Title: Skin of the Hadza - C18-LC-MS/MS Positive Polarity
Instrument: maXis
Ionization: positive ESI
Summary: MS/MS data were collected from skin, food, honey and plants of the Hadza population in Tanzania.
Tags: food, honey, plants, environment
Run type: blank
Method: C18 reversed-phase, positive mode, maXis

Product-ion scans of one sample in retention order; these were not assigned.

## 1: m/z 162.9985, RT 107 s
Product m/z    Rel. Int.
-----------------------------
80.947         9.9
85.961         20.6
98.985         12.3
106.029        23.3
110.009        26.5
116.966        17.0
121.970        37.9
126.988        10.3
127.973        5.5
135.055        28.9
139.982        100.0
140.025        24.1
140.986        20.9
143.010        12.3
143.953        19.4
143.994        45.5
144.988        19.0
145.019        12.6
145.827        6.7
145.914        16.2
147.086        17.8
158.970        10.3
163.000        43.9

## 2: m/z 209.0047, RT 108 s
Product m/z    Rel. Int.
-----------------------------
122.096        43.7
132.106        40.3
139.986        40.3
149.937        16.0
149.963        32.8
155.939        47.9
157.994        65.5
160.211        35.3
166.982        37.0
167.980        42.8
175.097        32.8
184.116        51.3
185.901        65.5
185.992        100.0
186.986        32.8
188.171        37.8

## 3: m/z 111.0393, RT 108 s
Product m/z    Rel. Int.
-----------------------------
77.996         36.4
79.012         18.2
87.003         56.5
87.962         4.3
88.001         23.3
88.022         54.2
93.978         11.9
96.007         23.7
96.909         9.5
97.028         95.7
98.983         11.9
99.012         100.0
99.121         12.6
99.972         6.3
100.133        9.5
103.939        6.7
106.039        20.9
106.887        10.7
108.033        21.3

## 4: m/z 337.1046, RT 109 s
Product m/z    Rel. Int.
-----------------------------
134.012        51.8
175.058        4.5
200.903        57.1
208.897        32.2
256.913        30.3
260.183        13.4
266.929        28.6
268.881        42.8
271.044        61.6
272.893        36.6
277.096        48.2
291.130        68.8
295.899        38.4
302.861        29.5
303.000        35.7
303.914        45.5
308.018        30.3
325.945        17.9
331.242        29.5
334.376        21.4
337.106        100.0

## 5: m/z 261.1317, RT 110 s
Product m/z    Rel. Int.
-----------------------------
97.996         27.3
144.003        33.1
162.008        38.0
174.957        10.7
175.036        38.8
175.958        39.7
197.935        43.0
203.029        50.4
211.118        40.5
214.881        54.5
220.968        46.3
232.120        37.2
236.971        30.6
238.031        30.6
243.073        49.6
255.989        49.6
261.130        100.0

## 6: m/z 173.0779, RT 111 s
Product m/z    Rel. Int.
-----------------------------
75.903         3.5
90.976         30.6
98.955         41.7
102.070        36.1
105.974        31.2
109.101        16.7
114.092        43.1
119.011        41.0
125.986        34.7
132.003        41.0
143.970        41.7
149.937        25.0
150.012        35.4
153.047        27.1
154.992        26.4
164.043        17.4
173.082        100.0

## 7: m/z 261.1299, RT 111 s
Product m/z    Rel. Int.
-----------------------------
88.981         18.3
143.999        24.9
144.990        14.1
148.022        10.2
160.984        13.2
179.001        8.1
180.013        11.1
181.016        12.3
182.927        6.9
196.015        4.5
202.147        14.4
203.039        10.8
206.021        12.9
215.955        16.8
219.973        1.5
220.971        13.2
221.012        10.5
222.007        12.9
222.036        12.3
236.087        13.2
236.952        12.9
261.129        100.0

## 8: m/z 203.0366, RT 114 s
Product m/z    Rel. Int.
-----------------------------
84.958         42.1
95.084         44.2
101.948        54.7
117.031        5.3
121.975        49.5
131.976        58.9
137.989        49.5
139.993        67.4
143.997        100.0
144.106        45.3
158.012        88.4
159.987        51.6
162.008        55.8
174.015        42.1
176.017        58.9
180.025        49.5
181.020        42.1
184.956        34.7

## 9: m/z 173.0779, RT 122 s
Product m/z    Rel. Int.
-----------------------------
84.959         40.2
87.046         25.0
90.864         34.8
114.090        54.4
127.075        27.7
130.945        44.7
131.116        59.8
132.002        43.8
141.980        48.2
144.077        17.0
144.137        32.2
144.960        55.4
145.957        42.8
146.029        50.0
149.938        42.0
150.010        41.1
150.939        40.2
150.971        63.4
153.961        48.2
167.949        25.9
173.078        100.0

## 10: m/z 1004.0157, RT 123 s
Product m/z    Rel. Int.
-----------------------------
125.030        9.1
167.052        16.1
265.096        9.4
498.711        9.1
615.323        17.3
627.012        10.0
653.533        14.7
737.692        9.4
749.038        9.1
760.645        10.9
780.746        12.9
795.868        17.6
810.676        9.1
811.033        11.7
813.322        12.0
821.621        9.7
851.586        9.1
887.795        9.7
889.058        13.5
922.023        16.1
943.987        100.0
944.964        34.0
945.686        10.3
946.013        13.2
958.439        17.0
958.673        12.6
967.088        9.7
998.055        13.8

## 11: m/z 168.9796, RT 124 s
Product m/z    Rel. Int.
-----------------------------
97.024         42.3
98.956         64.7
105.974        40.0
116.968        41.2
121.966        14.1
126.951        68.2
126.970        64.7
130.008        48.2
133.927        54.1
134.102        55.3
139.978        42.3
144.962        64.7
145.959        48.2
146.957        47.0
148.054        63.5
149.979        69.4
150.966        100.0
156.966        28.2
168.977        98.8

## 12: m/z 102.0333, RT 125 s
Product m/z    Rel. Int.
-----------------------------
79.016         90.6
84.958         47.4
88.023         100.0
91.033         21.1
91.052         8.2
91.090         33.3
97.028         51.5
98.108         28.7
99.119         15.8
100.030        34.5

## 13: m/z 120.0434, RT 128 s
Product m/z    Rel. Int.
-----------------------------
78.996         50.4
84.925         4.5
88.018         44.1
88.031         14.4
97.024         100.0
98.993         38.7
116.000        46.9

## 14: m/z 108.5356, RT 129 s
Product m/z    Rel. Int.
-----------------------------
97.028         96.9
97.994         82.8
102.962        57.8
107.018        100.0

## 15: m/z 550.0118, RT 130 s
Product m/z    Rel. Int.
-----------------------------
103.045        39.4
113.956        33.5
160.020        43.2
201.137        24.5
230.138        29.7
250.906        34.2
315.022        34.8
334.871        18.7
340.853        36.1
406.337        33.5
422.355        26.4
424.867        25.2
433.359        37.4
434.113        30.3
435.261        26.4
441.789        38.1
454.940        19.4
455.008        25.8
467.137        18.7
474.570        26.4
481.381        34.8
486.143        30.3
493.147        23.2
518.992        34.8
526.992        100.0
527.496        23.9
531.742        18.7
544.902        18.7

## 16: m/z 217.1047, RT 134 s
Product m/z    Rel. Int.
-----------------------------
130.083        35.6
132.988        35.6
135.923        32.2
147.035        58.5
152.957        36.5
155.000        32.2
158.012        32.2
158.085        51.7
159.003        39.8
159.983        54.2
164.908        35.6
165.844        30.5
167.119        27.1
171.020        39.0
173.002        36.5
174.123        27.1
174.932        33.1
175.956        36.5
177.972        27.1
181.988        28.8
188.087        32.2
190.052        40.7
191.010        33.9
194.949        40.7
196.947        33.1
197.017        29.7
211.009        42.4
217.107        100.0

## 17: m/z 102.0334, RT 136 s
Product m/z    Rel. Int.
-----------------------------
79.017         100.0
83.052         6.7
84.959         33.9
88.001         16.8
88.022         93.0
88.119         7.4
89.022         15.1
93.019         9.7
96.897         20.1
97.030         29.5
97.973         12.1
99.963         6.4
100.032        30.5
102.037        9.7

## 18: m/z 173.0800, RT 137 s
Product m/z    Rel. Int.
-----------------------------
113.943        28.3
114.088        44.4
131.931        14.1
132.006        45.5
135.170        35.4
141.959        59.6
143.997        68.7
150.014        100.0
150.057        14.1
150.074        21.2
157.989        13.1
168.820        19.2
169.101        33.3
173.080        79.8

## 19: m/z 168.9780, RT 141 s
Product m/z    Rel. Int.
-----------------------------
84.958         45.7
98.957         59.1
107.961        55.3
116.967        43.8
121.974        48.6
122.019        42.9
122.970        35.2
128.019        47.6
128.949        40.0
134.983        38.1
141.979        100.0
144.961        85.7
145.955        32.4
149.968        72.4
151.094        43.8
158.042        17.1
162.006        51.4
166.980        40.0
167.078        57.1

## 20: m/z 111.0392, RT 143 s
Product m/z    Rel. Int.
-----------------------------
77.998         16.9
79.015         31.2
82.013         27.6
87.003         39.0
88.023         46.7
88.089         8.8
89.041         21.0
91.016         15.1
96.009         77.2
97.027         100.0
98.008         21.3
99.013         80.1
99.879         9.6
100.026        16.5
100.118        4.4
105.013        29.1
106.017        21.0
106.036        27.2
108.020        22.1

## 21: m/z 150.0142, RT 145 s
Product m/z    Rel. Int.
-----------------------------
108.956        38.1
110.019        36.5
114.988        40.7
117.869        28.8
127.897        40.7
131.007        45.8
131.066        39.0
132.007        50.0
150.014        100.0

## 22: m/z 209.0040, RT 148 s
Product m/z    Rel. Int.
-----------------------------
90.976         59.4
125.979        44.8
126.959        37.5
141.945        57.3
144.000        41.7
149.967        53.1
150.962        55.2
151.938        53.1
157.989        54.2
167.013        67.7
167.983        57.3
168.071        49.0
169.981        41.7
181.059        61.5
184.991        60.4
185.218        5.2
185.986        100.0
186.983        43.8
206.776        40.6
209.003        47.9

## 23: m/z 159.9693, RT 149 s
Product m/z    Rel. Int.
-----------------------------
113.964        53.2
128.947        46.8
131.975        64.9
137.986        94.7
138.990        44.7
139.051        57.5
141.958        71.3
159.969        100.0

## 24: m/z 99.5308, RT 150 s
Product m/z    Rel. Int.
-----------------------------
79.018         31.0
87.003         60.1
88.020         65.0
89.013         28.6
96.009         34.5
97.028         100.0
98.022         54.2

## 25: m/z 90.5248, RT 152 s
Product m/z    Rel. Int.
-----------------------------
79.019         100.0
79.062         6.7
88.023         57.5
90.524         47.0

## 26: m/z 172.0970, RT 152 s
Product m/z    Rel. Int.
-----------------------------
87.043         29.1
88.955         15.0
114.094        35.7
120.048        20.7
125.962        18.3
125.983        30.1
127.899        5.6
134.939        19.3
137.065        24.4
144.964        17.8
149.943        20.2
150.012        44.1
159.992        20.7
172.095        100.0

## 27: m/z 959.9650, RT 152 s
Product m/z    Rel. Int.
-----------------------------
83.021         55.3
270.975        38.2
344.896        35.0
526.816        26.0
535.881        28.5
577.172        28.5
594.136        48.0
623.862        37.4
648.862        17.1
660.634        30.1
683.071        38.2
696.569        17.9
706.268        27.6
727.920        33.3
733.757        20.3
783.534        22.8
813.205        51.2
815.849        30.1
836.248        38.2
844.999        17.9
847.758        27.6
855.719        21.9
859.328        34.2
892.157        30.1
897.682        24.4
900.592        19.5
930.774        21.9
959.959        100.0

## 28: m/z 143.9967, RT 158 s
Product m/z    Rel. Int.
-----------------------------
81.067         42.7
84.959         75.0
97.990         57.3
98.057         54.2
104.008        63.5
120.982        34.4
125.984        100.0
126.948        43.8
141.027        59.4
143.998        82.3

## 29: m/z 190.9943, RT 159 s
Product m/z    Rel. Int.
-----------------------------
80.945         7.8
84.959         6.5
87.047         8.6
98.957         6.2
108.944        8.3
109.938        7.8
116.966        7.1
117.961        7.4
121.935        10.3
122.976        7.1
126.946        8.6
127.962        8.1
128.021        6.5
129.066        5.8
131.949        6.1
138.988        6.5
139.987        11.0
140.978        5.7
149.969        12.6
151.967        8.0
166.982        15.4
167.942        6.8
167.979        100.0
168.985        8.9
169.026        6.5
169.964        6.5
169.973        6.8
170.002        8.0

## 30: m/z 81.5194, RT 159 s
Product m/z    Rel. Int.
-----------------------------
79.519         100.0
80.018         89.6

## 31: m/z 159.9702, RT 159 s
Product m/z    Rel. Int.
-----------------------------
85.961         28.4
97.969         44.2
101.950        62.1
123.049        73.7
128.036        62.1
131.971        43.2
137.987        53.7
140.975        53.7
141.961        43.2
143.996        53.7
149.976        42.1
150.015        5.3
159.967        100.0

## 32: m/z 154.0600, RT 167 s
Product m/z    Rel. Int.
-----------------------------
98.886         2.8
109.044        6.9
109.955        5.7
112.975        8.5
119.048        7.4
121.048        5.8
121.131        1.6
122.045        6.4
127.035        10.3
128.039        8.2
128.057        1.9
129.046        10.3
131.976        4.6
136.055        6.5
141.056        8.2
149.038        7.4
150.037        6.6
151.037        9.6
154.060        100.0

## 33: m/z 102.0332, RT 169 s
Product m/z    Rel. Int.
-----------------------------
79.016         57.0
84.963         10.8
88.022         100.0
88.109         6.5
89.028         13.2
91.026         11.3
97.027         39.5
100.034        12.6

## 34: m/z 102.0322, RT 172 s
Product m/z    Rel. Int.
-----------------------------
79.018         17.7
79.092         4.9
84.960         11.6
88.022         100.0
89.024         12.8
91.027         23.2
97.028         34.2
97.925         4.3
100.031        45.4

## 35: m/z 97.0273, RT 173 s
Product m/z    Rel. Int.
-----------------------------
86.024         100.0

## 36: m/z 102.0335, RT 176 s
Product m/z    Rel. Int.
-----------------------------
79.019         48.8
84.961         9.9
85.025         10.1
88.023         100.0
89.929         7.2
91.029         9.9
92.121         5.7
94.026         8.6
97.027         22.9
100.022        6.9
100.036        5.0

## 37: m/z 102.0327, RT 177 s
Product m/z    Rel. Int.
-----------------------------
79.016         45.4
84.040         13.5
84.957         16.2
88.022         100.0
88.044         5.7
91.024         14.0
97.028         54.6
100.032        16.7

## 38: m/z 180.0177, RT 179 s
Product m/z    Rel. Int.
-----------------------------
97.994         28.6
98.977         26.0
101.097        25.5
107.072        32.2
109.068        23.5
122.091        17.3
123.040        17.9
139.988        30.1
140.030        15.8
142.979        21.4
148.972        16.3
158.011        10.7
159.075        37.3
163.134        100.0
164.136        27.5
176.026        27.5
176.970        8.2

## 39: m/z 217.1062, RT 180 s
Product m/z    Rel. Int.
-----------------------------
82.069         2.3
97.990         15.3
131.972        27.4
148.020        21.9
159.008        22.8
159.065        16.3
160.979        14.0
173.030        21.9
175.118        27.9
188.149        7.0
191.997        21.4
194.940        19.5
195.026        18.6
204.074        23.3
208.928        6.0
217.106        100.0

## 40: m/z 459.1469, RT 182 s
Product m/z    Rel. Int.
-----------------------------
181.044        26.7
241.071        100.0
242.070        28.1
244.085        20.8
245.795        9.4
254.103        10.4
254.962        14.6
257.078        14.9
285.170        10.1
286.090        14.9
293.063        19.1
293.833        12.2
296.884        13.5
310.910        17.0
323.225        10.8
348.805        11.5
365.003        23.3
387.821        10.8
391.022        14.9
394.975        10.1
402.462        18.8
404.087        9.7
409.131        17.0
420.941        16.0
437.865        10.1
447.818        22.9
451.516        17.4
457.180        18.4

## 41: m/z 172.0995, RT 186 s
Product m/z    Rel. Int.
-----------------------------
82.981         39.2
84.961         28.4
86.070         4.9
87.047         46.1
101.057        16.7
102.966        57.9
108.051        45.1
109.023        4.9
112.081        55.9
114.949        10.8
125.986        31.4
130.966        33.3
131.997        52.0
135.020        4.9
138.091        4.9
143.989        53.9
149.947        32.3
150.014        100.0
160.055        9.8
169.062        41.2

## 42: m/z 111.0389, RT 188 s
Product m/z    Rel. Int.
-----------------------------
84.960         56.7
87.004         59.7
88.020         100.0
97.032         70.2
100.014        97.0

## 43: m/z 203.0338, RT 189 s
Product m/z    Rel. Int.
-----------------------------
84.960         46.3
97.989         40.7
102.027        70.4
130.083        26.9
133.976        36.1
135.987        51.9
140.985        54.6
143.992        26.9
144.988        100.0
145.010        4.6
145.873        38.9
158.007        38.9
160.974        28.7
162.008        90.7
162.036        40.7
162.112        41.7
162.994        37.0
163.012        54.6
176.983        40.7
179.122        54.6
180.212        9.3
181.013        54.6
183.154        25.0
183.970        50.0
187.106        59.3
197.008        46.3

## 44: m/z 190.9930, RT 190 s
Product m/z    Rel. Int.
-----------------------------
87.041         21.4
97.989         12.6
98.957         23.0
105.979        12.9
116.970        16.7
118.059        15.1
120.976        15.1
121.968        15.1
122.061        15.1
125.991        13.2
126.959        12.9
126.967        23.6
130.080        25.1
131.967        14.5
138.990        21.1
139.980        23.3
148.931        12.3
149.968        29.6
150.957        17.6
154.985        12.6
159.042        17.0
161.012        17.9
167.978        100.0
168.956        17.9
168.980        18.6
173.111        28.3
178.861        12.6
186.954        13.5

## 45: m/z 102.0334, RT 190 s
Product m/z    Rel. Int.
-----------------------------
79.017         94.8
84.958         14.2
88.021         100.0
88.115         7.3
91.025         17.0
97.028         59.4

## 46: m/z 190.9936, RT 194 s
Product m/z    Rel. Int.
-----------------------------
87.045         21.1
98.955         18.0
104.069        15.2
105.974        16.1
116.964        15.8
118.061        14.6
119.055        13.9
121.968        15.5
122.987        13.0
126.948        13.0
128.947        18.6
130.087        24.5
132.956        13.3
139.983        13.0
140.981        15.8
144.981        15.2
148.083        13.9
149.965        24.8
160.053        16.4
166.985        14.6
167.977        100.0
168.038        21.1
168.981        28.5
169.979        22.3
171.965        11.1
172.158        14.9
172.952        13.9
180.014        11.5

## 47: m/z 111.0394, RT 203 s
Product m/z    Rel. Int.
-----------------------------
79.016         82.0
82.996         43.8
87.003         100.0
88.021         76.6
96.011         30.5
97.027         98.4
99.013         49.2
106.034        49.2
109.027        34.4

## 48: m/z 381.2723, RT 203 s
Product m/z    Rel. Int.
-----------------------------
161.020        35.2
183.154        42.6
184.154        45.4
199.134        100.0
200.098        29.6
211.871        25.0
214.929        34.3
224.891        31.5
242.135        36.1
261.889        36.1
264.017        37.0
269.962        38.9
280.863        34.3
285.010        61.1
297.077        49.1
302.842        44.4
309.906        40.7
310.943        37.0
311.164        31.5
318.931        44.4
319.190        45.4
326.836        25.9
342.861        23.1
345.162        38.9
345.887        24.1
357.230        35.2
360.254        30.6
369.849        45.4

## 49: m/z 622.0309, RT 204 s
Product m/z    Rel. Int.
-----------------------------
200.126        15.1
246.935        11.4
247.929        12.2
250.925        11.6
252.983        16.4
254.932        17.5
287.951        12.4
289.941        15.3
301.987        11.4
384.836        12.4
386.347        16.7
395.135        14.6
400.842        11.1
413.982        20.1
421.996        12.2
425.885        14.3
455.879        12.7
456.886        16.4
473.952        18.0
477.056        11.6
483.080        12.2
495.889        12.7
498.709        13.0
554.941        14.0
561.009        14.6
561.315        18.8
613.027        12.7
622.034        100.0

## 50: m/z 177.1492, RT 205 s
Product m/z    Rel. Int.
-----------------------------
88.014         29.0
98.975         34.4
99.992         39.7
101.098        100.0
101.952        32.1
102.097        41.2
127.002        43.5
132.005        35.9
134.985        32.1
141.959        26.0
150.018        23.7
154.004        48.9
154.970        30.5
155.999        8.4
158.958        29.0
159.141        48.9
159.967        26.7
173.978        32.1

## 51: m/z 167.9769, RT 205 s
Product m/z    Rel. Int.
-----------------------------
80.870         1.8
84.960         22.0
97.989         16.3
98.951         10.6
106.979        17.0
110.007        14.2
120.978        14.2
121.971        18.4
125.093        20.2
125.986        19.9
135.066        19.9
139.987        15.6
141.978        6.7
143.993        26.2
144.967        15.2
146.010        6.4
148.973        28.4
151.008        12.8
151.104        9.2
156.036        22.3
160.073        18.8
162.005        16.3
162.994        16.0
164.041        16.7
164.998        13.5
167.977        100.0
